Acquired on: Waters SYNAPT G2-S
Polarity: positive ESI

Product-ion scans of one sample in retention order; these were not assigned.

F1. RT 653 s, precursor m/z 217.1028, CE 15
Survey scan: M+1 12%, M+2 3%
mz:106.0657 int:441
mz:108.0794 int:372
mz:119.0519 int:430
mz:121.0779 int:906
mz:133.0500 int:372
mz:136.0187 int:441
mz:142.0823 int:479
mz:143.0700 int:372
mz:147.0914 int:349
mz:148.0827 int:325
mz:158.0598 int:651
mz:159.1035 int:627
mz:160.1088 int:581
mz:174.0926 int:534
mz:176.0972 int:743
mz:202.9019 int:558
mz:217.1047 int:999

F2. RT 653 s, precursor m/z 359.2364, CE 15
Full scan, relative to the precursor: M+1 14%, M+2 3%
mz:117.0690 int:53
mz:181.1592 int:51
mz:206.1164 int:45
mz:216.0079 int:42
mz:226.9486 int:45
mz:255.1598 int:39
mz:269.3008 int:45
mz:300.7306 int:65
mz:325.2847 int:51
mz:326.8367 int:73
mz:331.0911 int:59
mz:331.1844 int:45
mz:331.7633 int:67
mz:342.6915 int:79
mz:343.8300 int:42
mz:359.2327 int:999

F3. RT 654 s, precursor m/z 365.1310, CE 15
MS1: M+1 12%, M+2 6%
mz:170.9447 int:487
mz:171.0798 int:439
mz:182.8940 int:634
mz:184.8875 int:731
mz:203.8275 int:658
mz:204.1522 int:682
mz:225.1361 int:999
mz:269.1132 int:366
mz:289.1630 int:634
mz:297.0199 int:877
mz:318.3202 int:731
mz:336.2646 int:634
mz:365.1301 int:487

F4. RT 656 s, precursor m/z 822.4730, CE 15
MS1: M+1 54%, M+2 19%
mz:120.9506 int:15
mz:199.1297 int:16
mz:220.1496 int:16
mz:236.1054 int:16
mz:274.2247 int:15
mz:309.0843 int:18
mz:355.7466 int:14
mz:397.2271 int:14
mz:432.8534 int:15
mz:464.8981 int:16
mz:480.2386 int:15
mz:481.5057 int:14
mz:525.1586 int:17
mz:547.0453 int:18
mz:631.7811 int:14
mz:693.9530 int:14
mz:805.4383 int:17
mz:822.4728 int:999

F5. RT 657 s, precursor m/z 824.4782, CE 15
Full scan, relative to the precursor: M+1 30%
mz:174.9362 int:122
mz:241.0794 int:66
mz:281.0113 int:78
mz:426.7876 int:74
mz:429.1990 int:70
mz:435.2148 int:167
mz:453.8209 int:98
mz:459.1114 int:74
mz:515.8003 int:132
mz:520.2549 int:76
mz:584.8665 int:78
mz:607.7067 int:66
mz:623.0334 int:64
mz:633.3479 int:68
mz:685.9269 int:64
mz:736.5233 int:76
mz:822.4801 int:169
mz:824.4867 int:999

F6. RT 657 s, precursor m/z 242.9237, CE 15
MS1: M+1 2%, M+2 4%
mz:124.0880 int:396
mz:136.1091 int:415
mz:142.0650 int:584
mz:145.0729 int:264
mz:147.0916 int:754
mz:149.0683 int:999
mz:150.0855 int:396
mz:158.0961 int:471
mz:160.1087 int:526
mz:161.1003 int:663
mz:161.1051 int:168
mz:164.0849 int:490
mz:173.9665 int:302
mz:184.1126 int:584
mz:197.1615 int:603
mz:202.1219 int:283
mz:202.2569 int:283
mz:229.2840 int:434

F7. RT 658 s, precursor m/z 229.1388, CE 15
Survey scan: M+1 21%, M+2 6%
mz:121.0773 int:999
mz:131.0585 int:333
mz:132.0788 int:394
mz:136.0848 int:469
mz:145.0862 int:344
mz:149.0894 int:227
mz:158.0708 int:469
mz:169.9391 int:303
mz:172.0798 int:242
mz:174.0869 int:227
mz:174.1298 int:969
mz:186.1270 int:227

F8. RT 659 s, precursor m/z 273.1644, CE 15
mz:106.0633 int:321
mz:107.0601 int:410
mz:119.0671 int:267
mz:131.0585 int:641
mz:141.0700 int:873
mz:148.1227 int:535
mz:150.1243 int:392
mz:174.0720 int:820
mz:175.1198 int:285
mz:177.1017 int:267
mz:180.0786 int:998
mz:183.1001 int:460
mz:208.0870 int:425
mz:212.1611 int:428
mz:214.1186 int:321
mz:218.1312 int:463
mz:236.1585 int:713
mz:273.1619 int:999

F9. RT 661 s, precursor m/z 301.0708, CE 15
mz:113.0091 int:634
mz:165.0129 int:404
mz:170.1264 int:341
mz:191.1239 int:585
mz:219.0897 int:731
mz:233.1187 int:779
mz:233.1654 int:366
mz:233.1807 int:634
mz:237.2857 int:366
mz:239.1491 int:536
mz:242.1293 int:779
mz:244.1527 int:682
mz:245.0984 int:999
mz:248.0724 int:487
mz:255.8919 int:512
mz:260.1953 int:366
mz:261.1424 int:390
mz:278.7596 int:512

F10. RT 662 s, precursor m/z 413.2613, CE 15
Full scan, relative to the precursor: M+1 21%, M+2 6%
mz:143.0727 int:571
mz:176.9895 int:678
mz:189.0174 int:642
mz:208.1917 int:678
mz:216.8360 int:500
mz:275.1515 int:818
mz:301.1379 int:999
mz:311.2991 int:928
mz:327.0779 int:678
mz:358.1596 int:713

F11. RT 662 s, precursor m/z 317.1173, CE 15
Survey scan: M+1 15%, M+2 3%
mz:124.9050 int:549
mz:131.0555 int:555
mz:178.1013 int:777
mz:184.8906 int:555
mz:196.0803 int:999
mz:299.1904 int:638
mz:317.1148 int:472

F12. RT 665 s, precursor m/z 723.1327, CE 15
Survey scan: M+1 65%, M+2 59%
mz:176.0616 int:840
mz:200.8609 int:477
mz:216.9213 int:999
mz:269.8477 int:568
mz:301.8044 int:613
mz:301.8120 int:659
mz:318.1526 int:613
mz:346.7814 int:568
mz:368.8729 int:500
mz:412.9033 int:726
mz:445.2757 int:659
mz:459.2693 int:568
mz:506.2140 int:636
mz:509.6569 int:590
mz:537.8539 int:613
mz:548.8066 int:500
mz:695.7307 int:545
mz:723.1321 int:522

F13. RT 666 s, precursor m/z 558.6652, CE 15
mz:104.9057 int:488
mz:158.9632 int:533
mz:174.9333 int:355
mz:202.8865 int:599
mz:203.0635 int:555
mz:218.9152 int:333
mz:222.9041 int:666
mz:281.6994 int:311
mz:287.1592 int:755
mz:310.0941 int:866
mz:355.3913 int:999
mz:357.0323 int:422
mz:362.7532 int:533
mz:380.0718 int:422
mz:393.2478 int:977
mz:500.3694 int:400

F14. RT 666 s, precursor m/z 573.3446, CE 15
mz:106.9497 int:914
mz:186.9081 int:440
mz:196.8770 int:423
mz:226.9542 int:339
mz:230.0311 int:439
mz:234.8044 int:322
mz:234.9791 int:390
mz:238.8787 int:559
mz:260.8605 int:356
mz:263.1764 int:559
mz:300.1369 int:390
mz:301.2147 int:576
mz:354.9739 int:356
mz:380.8149 int:322
mz:390.3444 int:322
mz:391.1601 int:542
mz:441.3094 int:372
mz:533.4484 int:999

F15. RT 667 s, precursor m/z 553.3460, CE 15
mz:147.0028 int:384
mz:199.1836 int:672
mz:216.8312 int:442
mz:216.8376 int:577
mz:232.8112 int:365
mz:240.0049 int:711
mz:252.1196 int:557
mz:266.9780 int:538
mz:281.9910 int:403
mz:284.8225 int:711
mz:288.0346 int:500
mz:302.0171 int:788
mz:343.0764 int:500
mz:372.7910 int:365
mz:479.1284 int:384
mz:497.5723 int:999
mz:525.3765 int:480
mz:551.6105 int:480

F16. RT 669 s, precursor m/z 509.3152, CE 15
mz:104.0707 int:182
mz:148.8991 int:230
mz:171.0614 int:370
mz:186.9171 int:196
mz:224.0312 int:328
mz:244.8711 int:182
mz:246.1381 int:293
mz:281.1183 int:189
mz:361.3021 int:272
mz:383.1257 int:230
mz:389.6820 int:245
mz:394.9525 int:293
mz:442.3359 int:189
mz:451.9493 int:224
mz:464.3224 int:280
mz:467.2804 int:328
mz:499.9883 int:230
mz:509.3147 int:999

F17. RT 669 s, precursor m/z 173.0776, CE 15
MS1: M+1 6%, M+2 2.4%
mz:107.0582 int:278
mz:117.0583 int:870
mz:118.0494 int:278
mz:118.0660 int:278
mz:119.0843 int:999
mz:130.0648 int:407
mz:132.0709 int:462
mz:132.0770 int:796
mz:133.0806 int:296
mz:147.0964 int:407
mz:147.1019 int:292
mz:159.0638 int:296
mz:160.1835 int:389

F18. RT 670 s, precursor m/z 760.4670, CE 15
mz:112.8955 int:185
mz:158.9617 int:377
mz:226.9554 int:756
mz:284.8212 int:244
mz:284.9583 int:236
mz:343.0132 int:281
mz:398.7255 int:236
mz:400.9532 int:355
mz:432.2456 int:200
mz:488.3115 int:192
mz:542.1320 int:192
mz:558.7123 int:200
mz:679.7050 int:362
mz:686.5715 int:222
mz:699.6708 int:244
mz:707.9437 int:236
mz:730.4631 int:288
mz:760.4783 int:999

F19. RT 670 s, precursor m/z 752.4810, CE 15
mz:158.9626 int:152
mz:215.9793 int:177
mz:271.0144 int:310
mz:352.8852 int:152
mz:355.1138 int:208
mz:380.0927 int:183
mz:422.8928 int:164
mz:444.9038 int:164
mz:448.1866 int:145
mz:467.0356 int:190
mz:510.9239 int:164
mz:579.3195 int:171
mz:642.9996 int:246
mz:709.7781 int:360
mz:711.8444 int:221
mz:717.4336 int:181
mz:717.4473 int:179
mz:752.4711 int:999

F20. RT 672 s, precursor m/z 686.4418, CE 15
mz:169.1999 int:9
mz:172.1663 int:10
mz:291.8044 int:9
mz:322.2126 int:9
mz:367.3432 int:9
mz:368.8381 int:10
mz:378.9942 int:11
mz:418.2404 int:14
mz:436.7908 int:11
mz:455.2491 int:9
mz:466.3273 int:10
mz:503.7031 int:22
mz:572.3892 int:11
mz:609.0723 int:14
mz:633.5199 int:9
mz:635.5945 int:10
mz:654.9767 int:11
mz:686.4422 int:999

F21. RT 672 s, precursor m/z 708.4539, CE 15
mz:106.9508 int:41
mz:232.8932 int:52
mz:245.8764 int:35
mz:292.1985 int:33
mz:328.1787 int:53
mz:339.7044 int:29
mz:372.9411 int:53
mz:391.8921 int:29
mz:430.3092 int:42
mz:436.7731 int:28
mz:443.7964 int:32
mz:538.2141 int:34
mz:541.1056 int:36
mz:550.9168 int:34
mz:597.4981 int:29
mz:643.7812 int:36
mz:668.0947 int:29
mz:708.4556 int:999

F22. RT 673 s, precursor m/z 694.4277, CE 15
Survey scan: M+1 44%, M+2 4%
mz:112.9023 int:27
mz:276.9182 int:25
mz:311.2835 int:54
mz:311.2903 int:127
mz:323.1422 int:36
mz:386.9362 int:41
mz:398.8893 int:29
mz:402.7968 int:40
mz:441.7732 int:45
mz:441.8924 int:29
mz:478.9937 int:28
mz:488.7728 int:33
mz:611.7365 int:35
mz:664.4232 int:108
mz:665.9330 int:50
mz:688.3632 int:30
mz:690.8567 int:48
mz:694.4293 int:999

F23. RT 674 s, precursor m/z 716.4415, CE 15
mz:106.9512 int:736
mz:112.8952 int:605
mz:158.9622 int:473
mz:226.9485 int:762
mz:236.0865 int:552
mz:238.8814 int:973
mz:242.9187 int:815
mz:255.9711 int:631
mz:284.8241 int:605
mz:293.9012 int:683
mz:301.0685 int:683
mz:302.9345 int:999
mz:310.6733 int:789
mz:489.3413 int:710
mz:577.2856 int:736
mz:648.4858 int:552
mz:650.4161 int:762
mz:651.4429 int:710

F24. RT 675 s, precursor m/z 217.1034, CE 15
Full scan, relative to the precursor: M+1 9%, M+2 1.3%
mz:108.0519 int:349
mz:115.0532 int:465
mz:117.0458 int:441
mz:121.0756 int:999
mz:132.0885 int:441
mz:134.0791 int:581
mz:144.0547 int:325
mz:146.0677 int:999
mz:159.1423 int:349
mz:160.1086 int:511
mz:161.0892 int:604
mz:175.0964 int:349
mz:177.0441 int:349
mz:177.0714 int:441
mz:187.0844 int:697
mz:203.0796 int:647

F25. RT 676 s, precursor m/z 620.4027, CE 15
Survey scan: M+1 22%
mz:106.8865 int:13
mz:125.0795 int:14
mz:218.0204 int:13
mz:253.0315 int:14
mz:365.3987 int:18
mz:418.7105 int:21
mz:420.8234 int:13
mz:435.0956 int:12
mz:457.2607 int:14
mz:475.9466 int:13
mz:507.7607 int:18
mz:518.5566 int:15
mz:555.8328 int:14
mz:588.0881 int:14
mz:594.9728 int:21
mz:610.1682 int:18
mz:618.3348 int:18
mz:620.4031 int:999

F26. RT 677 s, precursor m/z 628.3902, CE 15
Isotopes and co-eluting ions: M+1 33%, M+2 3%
mz:128.1574 int:33
mz:194.9434 int:39
mz:248.9542 int:38
mz:255.0709 int:34
mz:256.8489 int:47
mz:269.8940 int:49
mz:472.9013 int:53
mz:497.9864 int:68
mz:502.5721 int:37
mz:504.5127 int:38
mz:513.3719 int:49
mz:520.8012 int:37
mz:525.0367 int:44
mz:594.4015 int:46
mz:598.3829 int:80
mz:598.8958 int:64
mz:628.3875 int:999
mz:628.3972 int:439

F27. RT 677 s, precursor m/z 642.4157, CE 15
mz:154.8799 int:571
mz:216.8356 int:273
mz:224.0313 int:306
mz:234.8931 int:406
mz:313.2715 int:281
mz:377.0363 int:290
mz:388.0007 int:389
mz:422.1145 int:281
mz:451.9090 int:290
mz:471.0653 int:232
mz:486.8468 int:248
mz:496.1268 int:348
mz:503.2922 int:265
mz:579.6340 int:248
mz:599.3928 int:265
mz:607.3671 int:306
mz:634.5258 int:248
mz:642.4196 int:999

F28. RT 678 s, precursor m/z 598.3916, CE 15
mz:106.9479 int:12
mz:258.8969 int:15
mz:289.3314 int:12
mz:294.0307 int:14
mz:304.8655 int:11
mz:394.7916 int:11
mz:440.9146 int:12
mz:458.3268 int:15
mz:466.4388 int:12
mz:474.5401 int:13
mz:504.5772 int:17
mz:509.6848 int:14
mz:530.2025 int:19
mz:546.7912 int:12
mz:553.3679 int:51
mz:553.4446 int:11
mz:574.7523 int:12
mz:598.3918 int:999

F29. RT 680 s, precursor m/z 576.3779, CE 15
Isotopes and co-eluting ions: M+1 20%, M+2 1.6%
mz:174.1494 int:25
mz:175.1444 int:23
mz:287.2311 int:24
mz:309.2198 int:22
mz:365.0505 int:39
mz:399.7225 int:22
mz:404.3127 int:22
mz:417.9560 int:28
mz:462.8062 int:25
mz:465.6812 int:25
mz:469.7415 int:28
mz:512.0881 int:22
mz:532.8022 int:25
mz:534.2604 int:25
mz:537.3929 int:31
mz:560.3557 int:32
mz:563.1116 int:33
mz:576.3786 int:999

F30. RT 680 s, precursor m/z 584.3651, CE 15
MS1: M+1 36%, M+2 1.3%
mz:228.0177 int:162
mz:228.2665 int:162
mz:242.9203 int:130
mz:282.2957 int:135
mz:297.9670 int:202
mz:359.8286 int:126
mz:364.0362 int:126
mz:371.1774 int:126
mz:375.3928 int:323
mz:390.2060 int:153
mz:411.2997 int:319
mz:500.9709 int:144
mz:510.0667 int:148
mz:523.8043 int:175
mz:530.1119 int:238
mz:542.9498 int:148
mz:554.3647 int:130
mz:584.3604 int:999

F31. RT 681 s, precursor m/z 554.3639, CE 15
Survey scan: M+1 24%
mz:128.9555 int:11
mz:150.1777 int:19
mz:168.9810 int:13
mz:210.9608 int:16
mz:216.8312 int:24
mz:216.9174 int:17
mz:217.8364 int:12
mz:268.8419 int:10
mz:311.8571 int:12
mz:340.1357 int:17
mz:414.0887 int:12
mz:425.9316 int:11
mz:459.8500 int:11
mz:461.5490 int:12
mz:468.1718 int:11
mz:487.2880 int:12
mz:539.9409 int:29
mz:554.3648 int:999

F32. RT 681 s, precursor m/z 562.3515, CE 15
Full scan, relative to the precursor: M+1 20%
mz:158.9626 int:140
mz:174.9359 int:169
mz:222.0706 int:122
mz:224.0290 int:278
mz:224.0335 int:230
mz:246.0114 int:122
mz:289.9518 int:198
mz:315.2206 int:157
mz:344.8395 int:122
mz:367.1481 int:122
mz:409.0211 int:134
mz:429.8199 int:151
mz:497.2554 int:163
mz:510.5948 int:128
mz:526.9617 int:146
mz:532.3495 int:240
mz:532.3639 int:289
mz:562.3480 int:999

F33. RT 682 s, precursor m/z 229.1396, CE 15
mz:117.0691 int:279
mz:132.0663 int:423
mz:142.0879 int:325
mz:145.0735 int:268
mz:148.0843 int:297
mz:149.0700 int:297
mz:160.1003 int:452
mz:174.0759 int:311
mz:174.1268 int:240
mz:175.1246 int:477
mz:189.1134 int:325
mz:202.0988 int:438
mz:202.1121 int:353
mz:213.0989 int:282
mz:213.1109 int:212
mz:214.1203 int:212
mz:215.1113 int:198
mz:229.1435 int:999

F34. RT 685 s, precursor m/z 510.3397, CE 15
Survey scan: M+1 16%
mz:171.1300 int:118
mz:174.9392 int:138
mz:178.1028 int:221
mz:195.9932 int:200
mz:203.8268 int:210
mz:293.9688 int:108
mz:325.9656 int:113
mz:332.1094 int:159
mz:369.9440 int:139
mz:375.9340 int:113
mz:385.1103 int:180
mz:390.3339 int:113
mz:418.8009 int:169
mz:423.9589 int:169
mz:429.2907 int:118
mz:433.9308 int:159
mz:464.4604 int:118
mz:510.3419 int:999

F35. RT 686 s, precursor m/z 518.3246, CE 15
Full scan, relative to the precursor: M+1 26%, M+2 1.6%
mz:136.9615 int:307
mz:178.0226 int:557
mz:202.9681 int:365
mz:210.9341 int:403
mz:230.8141 int:288
mz:264.9300 int:749
mz:267.1414 int:442
mz:327.2511 int:307
mz:327.6878 int:442
mz:345.0117 int:672
mz:380.6626 int:288
mz:383.1221 int:384
mz:408.0300 int:538
mz:411.9372 int:634
mz:417.2874 int:500
mz:435.8811 int:577
mz:474.0958 int:999
mz:501.4881 int:596

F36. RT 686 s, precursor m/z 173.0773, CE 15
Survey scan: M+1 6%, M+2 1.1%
mz:128.0586 int:622
mz:132.0544 int:475
mz:141.0579 int:375
mz:144.0787 int:999
mz:145.0837 int:524
mz:147.0912 int:459
mz:158.0641 int:360
mz:158.0930 int:311

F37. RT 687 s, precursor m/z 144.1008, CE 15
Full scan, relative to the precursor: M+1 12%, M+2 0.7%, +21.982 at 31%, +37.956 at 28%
mz:103.0568 int:282
mz:103.9559 int:282
mz:144.1001 int:999

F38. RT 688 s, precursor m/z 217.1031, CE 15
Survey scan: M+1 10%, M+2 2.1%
mz:107.8659 int:568
mz:111.8841 int:586
mz:115.9615 int:500
mz:121.9896 int:482
mz:124.9564 int:431
mz:128.8627 int:740
mz:130.8651 int:568
mz:132.0789 int:999
mz:132.9400 int:655
mz:133.0806 int:583
mz:133.0981 int:551
mz:135.1117 int:500
mz:142.0226 int:723
mz:150.1150 int:603
mz:151.0780 int:482
mz:173.0820 int:465
mz:174.0961 int:465
mz:201.0674 int:586

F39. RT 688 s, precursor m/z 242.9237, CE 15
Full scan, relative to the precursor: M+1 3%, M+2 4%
mz:105.0673 int:999
mz:110.0614 int:416
mz:146.0962 int:389
mz:158.0920 int:312
mz:162.0981 int:386
mz:162.1044 int:323
mz:175.0954 int:458
mz:175.1069 int:375
mz:180.1764 int:312
mz:184.8746 int:853
mz:186.0890 int:624
mz:186.1246 int:978
mz:187.0950 int:375
mz:202.1211 int:312
mz:212.1423 int:812
mz:214.1307 int:458
mz:227.0706 int:458
mz:227.1665 int:395

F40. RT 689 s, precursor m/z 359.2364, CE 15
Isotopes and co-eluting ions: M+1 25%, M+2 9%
mz:130.1205 int:36
mz:158.0277 int:90
mz:176.8512 int:41
mz:186.0139 int:36
mz:191.0808 int:51
mz:215.1226 int:56
mz:225.1504 int:36
mz:255.1583 int:44
mz:257.0942 int:97
mz:258.1482 int:51
mz:301.1595 int:53
mz:303.2864 int:36
mz:312.9582 int:36
mz:315.1349 int:44
mz:316.1447 int:46
mz:339.1490 int:65
mz:342.8215 int:92
mz:359.2346 int:999

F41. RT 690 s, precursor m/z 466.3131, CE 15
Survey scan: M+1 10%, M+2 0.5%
mz:106.0497 int:235
mz:112.9594 int:143
mz:177.1228 int:171
mz:268.8441 int:143
mz:287.8939 int:204
mz:324.1214 int:204
mz:336.7905 int:184
mz:344.8931 int:316
mz:357.1370 int:143
mz:364.0749 int:224
mz:368.8553 int:153
mz:391.9397 int:214
mz:394.2360 int:163
mz:400.8006 int:143
mz:466.3138 int:999

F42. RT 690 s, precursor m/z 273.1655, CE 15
mz:117.0666 int:204
mz:122.0829 int:354
mz:123.0799 int:210
mz:144.0798 int:181
mz:158.0635 int:161
mz:164.1159 int:258
mz:173.1056 int:183
mz:173.9362 int:172
mz:176.1426 int:440
mz:189.1160 int:236
mz:204.1181 int:258
mz:206.1853 int:226
mz:273.1637 int:999

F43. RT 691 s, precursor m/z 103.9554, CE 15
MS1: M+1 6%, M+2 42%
mz:100.0120 int:865
mz:102.0242 int:999

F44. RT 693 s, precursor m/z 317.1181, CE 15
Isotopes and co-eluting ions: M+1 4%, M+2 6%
mz:101.0252 int:132
mz:105.0677 int:167
mz:133.0862 int:334
mz:154.9673 int:132
mz:184.8908 int:273
mz:184.9743 int:202
mz:188.1172 int:273
mz:189.1349 int:132
mz:199.1249 int:475
mz:212.0533 int:185
mz:249.1959 int:185
mz:251.1333 int:229
mz:258.9760 int:141
mz:277.0751 int:132
mz:303.3137 int:150
mz:317.1219 int:999

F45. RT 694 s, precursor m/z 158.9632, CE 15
mz:122.0709 int:999
mz:157.0881 int:805

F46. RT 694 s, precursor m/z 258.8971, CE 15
mz:107.0611 int:279
mz:132.0674 int:279
mz:143.0764 int:485
mz:146.0961 int:235
mz:150.0783 int:529
mz:154.9682 int:411
mz:162.0888 int:485
mz:173.0802 int:220
mz:177.2270 int:279
mz:214.1556 int:999
mz:231.1335 int:500

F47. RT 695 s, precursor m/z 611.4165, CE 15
mz:140.0682 int:260
mz:158.9612 int:226
mz:158.9650 int:244
mz:161.0208 int:385
mz:216.8365 int:250
mz:221.0837 int:385
mz:227.9426 int:317
mz:230.9544 int:327
mz:242.9208 int:250
mz:281.0487 int:356
mz:342.8619 int:289
mz:357.0689 int:344
mz:361.6676 int:240
mz:373.1188 int:240
mz:401.9807 int:269
mz:550.0942 int:452
mz:611.4075 int:999
mz:611.4229 int:610

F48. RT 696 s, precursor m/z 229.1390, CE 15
mz:104.9553 int:999
mz:112.1102 int:281
mz:119.0598 int:263
mz:120.9337 int:390
mz:124.9173 int:242
mz:126.1392 int:271
mz:132.1468 int:291
mz:146.0675 int:336
mz:147.0250 int:272
mz:148.0842 int:272
mz:151.1815 int:291
mz:161.0782 int:254
mz:161.0931 int:245
mz:174.1267 int:296
mz:175.1051 int:318
mz:175.1257 int:236
mz:190.1125 int:354
mz:229.1403 int:254

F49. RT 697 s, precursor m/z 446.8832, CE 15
mz:149.0196 int:240
mz:174.9361 int:999
mz:175.9409 int:365
mz:189.0516 int:329
mz:200.8602 int:417
mz:224.9810 int:291
mz:226.9061 int:228
mz:232.7773 int:250
mz:242.9256 int:329
mz:247.9335 int:291
mz:253.9689 int:291
mz:281.9537 int:658
mz:289.1149 int:329
mz:340.2365 int:278
mz:369.2932 int:607
mz:370.2950 int:354
mz:427.7383 int:506
mz:432.6747 int:278

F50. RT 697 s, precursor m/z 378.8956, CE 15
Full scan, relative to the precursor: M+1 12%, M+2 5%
mz:184.9769 int:233
mz:199.1200 int:383
mz:297.8021 int:350
mz:318.1346 int:250
mz:329.7327 int:999
mz:337.1033 int:266
mz:341.8709 int:466

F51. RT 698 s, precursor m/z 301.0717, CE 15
mz:136.0851 int:656
mz:140.0525 int:437
mz:150.0802 int:656
mz:163.1049 int:843
mz:186.1246 int:437
mz:197.1316 int:687
mz:212.2409 int:585
mz:234.1348 int:999
mz:244.0732 int:437
mz:247.9891 int:749
mz:260.1767 int:437
mz:268.2661 int:468
mz:271.7846 int:562
mz:275.1082 int:562
mz:286.2097 int:593
mz:287.0897 int:780

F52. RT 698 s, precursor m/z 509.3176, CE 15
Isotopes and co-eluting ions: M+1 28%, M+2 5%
mz:112.8932 int:352
mz:180.9019 int:532
mz:224.0307 int:242
mz:234.0829 int:467
mz:270.8277 int:258
mz:290.1192 int:725
mz:357.1584 int:999
mz:441.2864 int:435
mz:442.2914 int:354
mz:443.1251 int:338

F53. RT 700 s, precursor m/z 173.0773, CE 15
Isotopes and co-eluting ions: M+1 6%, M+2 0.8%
mz:100.1098 int:311
mz:117.0428 int:590
mz:119.0685 int:999
mz:130.0636 int:524
mz:134.0864 int:328
mz:136.1067 int:229
mz:148.0842 int:426
mz:157.0758 int:262
mz:158.0794 int:459
mz:158.0909 int:372
mz:160.0837 int:459
mz:163.0927 int:246

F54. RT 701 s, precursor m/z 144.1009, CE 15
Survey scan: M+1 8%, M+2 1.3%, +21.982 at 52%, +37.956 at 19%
mz:103.9552 int:999
mz:105.9538 int:817
mz:115.0261 int:172
mz:117.0564 int:183
mz:144.0991 int:677

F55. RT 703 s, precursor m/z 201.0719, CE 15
mz:115.0561 int:728
mz:118.0490 int:999
mz:159.0879 int:785
mz:162.1298 int:428
mz:163.1191 int:731
mz:171.0902 int:678
mz:176.0597 int:268

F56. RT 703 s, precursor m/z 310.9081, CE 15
mz:149.0246 int:783
mz:154.0595 int:432
mz:158.9246 int:530
mz:203.0602 int:621
mz:226.1557 int:999
mz:232.2023 int:648
mz:286.1276 int:378

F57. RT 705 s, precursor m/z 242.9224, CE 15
mz:107.0560 int:400
mz:108.0443 int:520
mz:117.9795 int:849
mz:145.8471 int:375
mz:154.0609 int:799
mz:162.0982 int:375
mz:172.1122 int:400
mz:185.0933 int:375
mz:185.1078 int:624
mz:188.1689 int:724
mz:190.1407 int:400
mz:198.1023 int:575
mz:200.1533 int:549
mz:201.1291 int:624
mz:207.1581 int:649
mz:214.0443 int:849
mz:214.2211 int:649
mz:229.0837 int:999

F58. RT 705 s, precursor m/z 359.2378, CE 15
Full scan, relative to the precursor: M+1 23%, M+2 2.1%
mz:202.0749 int:51
mz:209.1067 int:139
mz:224.0288 int:84
mz:225.0334 int:49
mz:268.3032 int:60
mz:275.1082 int:63
mz:275.1225 int:71
mz:300.2610 int:63
mz:316.9044 int:49
mz:321.2036 int:65
mz:344.2222 int:63
mz:359.2360 int:999
mz:359.2431 int:497

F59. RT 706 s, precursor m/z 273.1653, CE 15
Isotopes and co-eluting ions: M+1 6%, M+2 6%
mz:107.0715 int:124
mz:129.0537 int:111
mz:148.0852 int:98
mz:161.0837 int:215
mz:166.1154 int:176
mz:180.9844 int:104
mz:186.1254 int:111
mz:187.0983 int:98
mz:190.0639 int:131
mz:199.1249 int:189
mz:212.1046 int:183
mz:212.8793 int:111
mz:218.1333 int:300
mz:232.8714 int:281
mz:241.2632 int:98
mz:256.1769 int:104
mz:260.1214 int:157
mz:273.1655 int:999

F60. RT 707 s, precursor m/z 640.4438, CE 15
mz:106.9502 int:32
mz:110.0360 int:59
mz:117.9878 int:29
mz:216.8351 int:29
mz:232.8966 int:35
mz:241.9932 int:50
mz:242.9232 int:65
mz:283.2581 int:29
mz:300.1484 int:51
mz:300.7914 int:33
mz:492.5449 int:35
mz:514.3798 int:32
mz:595.0800 int:45
mz:597.3428 int:54
mz:606.5005 int:36
mz:609.9777 int:35
mz:612.6253 int:48
mz:640.4361 int:999
